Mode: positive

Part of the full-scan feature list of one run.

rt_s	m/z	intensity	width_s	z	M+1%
194	431.706	4.3e3	2	-	-
194	689.901	6.2e3	2	2	73
195	772.404	5.4e3	3	1	37
195	405.675	5.1e3	3	2	48
195	671.845	3.6e3	2	-	-
195	580.309	6.8e3	3	2	55
195	199.187	5.2e3	114	-	-
195	645.596	3.9e3	2	-	-
196	641.322	1.6e4	2	2	60
196	563.811	6.1e3	2	2	59
196	147.035	4.7e3	71	-	-
196	696.159	4.4e3	2	-	-
196	695.958	4.3e3	1	-	-
196	440.536	4.1e3	2	-	-
196	90.526	4.0e3	53	-	-
196	259.199	2.4e4	2	1	15
196	427.883	2.1e4	2	3	56
196	633.340	1.6e4	3	2	67
196	695.766	4.5e3	2	-	-
196	932.053	4.0e3	2	-	-
196	203.064	1.1e4	4	1	14
196	184.002	1.3e4	120	-	-
196	236.999	6.0e3	46	-	-
196	718.029	5.6e3	2	3	110
197	82.014	6.1e3	121	-	-
197	257.979	4.7e3	9	-	-
197	218.974	4.4e3	4	-	-
197	149.044	3.8e3	2	-	-
197	256.168	4.4e3	2	-	-
197	631.343	3.7e3	2	-	-
198	299.109	2.6e4	2	1	13
198	315.077	4.8e3	2	-	-
198	126.994	4.8e3	4	-	-
198	378.178	3.9e3	2	-	-
198	736.381	3.9e3	3	2	92
198	406.654	1.3e4	2	2	36
198	741.706	3.7e3	2	3	90
199	682.708	5.1e3	2	-	-
199	682.876	4.5e3	3	-	-
199	666.854	4.3e3	2	-	-
